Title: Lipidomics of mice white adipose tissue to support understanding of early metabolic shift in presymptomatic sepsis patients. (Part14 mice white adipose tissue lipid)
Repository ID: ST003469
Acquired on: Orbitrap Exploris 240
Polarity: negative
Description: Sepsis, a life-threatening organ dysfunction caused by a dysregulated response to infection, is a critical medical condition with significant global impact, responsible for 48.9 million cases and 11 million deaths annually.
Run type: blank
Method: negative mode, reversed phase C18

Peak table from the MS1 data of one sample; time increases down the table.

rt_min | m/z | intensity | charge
6.47 | 716.778 | 3.1e4 | -
6.47 | 582.819 | 2.3e4 | -
6.48 | 576.175 | 3.1e4 | -
6.48 | 436.876 | 2.3e4 | -
6.49 | 654.808 | 5.5e4 | -
6.49 | 808.037 | 3.5e4 | -
6.49 | 952.235 | 2.8e4 | -
6.49 | 390.873 | 2.5e4 | -
6.50 | 622.856 | 2.6e4 | -
6.51 | 818.066 | 5.4e4 | -
6.51 | 387.097 | 3.7e4 | -
6.51 | 722.795 | 3.3e4 | -
6.51 | 635.759 | 3.1e4 | -
6.51 | 556.816 | 2.9e4 | -
6.51 | 492.899 | 2.8e4 | -
6.53 | 265.887 | 3.5e4 | -
6.53 | 210.884 | 3.0e4 | -
6.53 | 462.116 | 2.9e4 | -
6.54 | 551.800 | 3.9e4 | -
6.54 | 628.806 | 3.8e4 | -
6.54 | 774.808 | 3.1e4 | -
6.54 | 219.838 | 2.7e4 | -
6.54 | 305.899 | 2.5e4 | -
6.54 | 637.767 | 2.3e4 | -
6.55 | 223.848 | 3.0e4 | -
6.55 | 608.271 | 3.0e4 | -
6.55 | 248.849 | 2.9e4 | -
6.55 | 400.783 | 2.9e4 | -
6.55 | 566.774 | 2.6e4 | -
6.55 | 298.156 | 2.5e4 | -
6.55 | 458.129 | 2.4e4 | -
6.55 | 251.787 | 2.4e4 | -
6.55 | 437.848 | 2.4e4 | -
6.55 | 426.103 | 2.4e4 | -
6.56 | 938.490 | 4.7e4 | -
6.56 | 634.760 | 3.7e4 | -
6.56 | 573.789 | 3.4e4 | -
6.56 | 361.889 | 3.0e4 | -
6.56 | 281.950 | 2.9e4 | -
6.56 | 454.135 | 2.8e4 | -
6.57 | 609.266 | 5.2e4 | -
6.57 | 227.494 | 3.1e4 | -
6.58 | 578.236 | 5.6e4 | -
6.58 | 598.373 | 4.3e4 | -
6.58 | 577.242 | 3.6e4 | -
6.58 | 327.921 | 3.5e4 | -
6.58 | 839.463 | 3.2e4 | -
6.58 | 513.169 | 3.0e4 | -
6.58 | 246.965 | 2.9e4 | -
6.58 | 293.884 | 2.7e4 | -
6.58 | 880.216 | 2.4e4 | -
6.59 | 628.250 | 3.2e4 | -
6.59 | 436.816 | 3.2e4 | -
6.59 | 577.084 | 2.7e4 | -
6.59 | 712.776 | 2.4e4 | -
6.59 | 712.838 | 2.4e4 | -
6.60 | 551.238 | 4.6e4 | -
6.60 | 660.824 | 3.4e4 | -
6.60 | 608.330 | 2.5e4 | -
6.62 | 958.073 | 2.9e4 | -
6.62 | 703.746 | 2.3e4 | -
6.64 | 819.067 | 3.5e4 | -
6.64 | 443.831 | 2.9e4 | -
6.64 | 262.857 | 2.7e4 | -
6.64 | 304.939 | 2.4e4 | -
6.65 | 356.923 | 5.4e4 | -
6.65 | 680.756 | 3.3e4 | -
6.65 | 671.796 | 2.6e4 | -
6.66 | 213.872 | 3.2e4 | -
6.67 | 420.068 | 3.6e4 | -
6.68 | 236.759 | 3.0e4 | -
6.69 | 566.836 | 3.2e4 | -
6.69 | 257.768 | 2.7e4 | -
6.69 | 203.060 | 2.4e4 | -
6.69 | 517.833 | 2.3e4 | -
6.70 | 492.898 | 3.0e4 | -
6.71 | 589.833 | 2.4e4 | -
6.71 | 261.775 | 2.4e4 | -
6.72 | 458.129 | 2.8e4 | -
6.74 | 450.845 | 2.7e4 | -
6.75 | 212.929 | 2.5e4 | -
6.76 | 448.100 | 2.8e4 | -
6.76 | 328.881 | 2.7e4 | -
6.76 | 587.836 | 2.3e4 | -
6.77 | 309.174 | 3.7e4 | -
6.78 | 309.895 | 3.6e4 | -
6.78 | 644.787 | 3.1e4 | -
6.78 | 354.913 | 3.0e4 | -
6.78 | 384.875 | 2.6e4 | -
6.78 | 712.838 | 2.3e4 | -
6.79 | 626.253 | 4.5e4 | -
6.79 | 305.216 | 3.0e4 | -
6.79 | 565.281 | 2.9e4 | -
6.79 | 952.235 | 2.7e4 | -
6.79 | 564.829 | 2.4e4 | -
6.80 | 495.109 | 3.8e4 | -
6.80 | 206.979 | 2.8e4 | -
6.80 | 324.881 | 2.4e4 | -
6.80 | 520.832 | 2.4e4 | -
6.80 | 208.936 | 2.3e4 | -
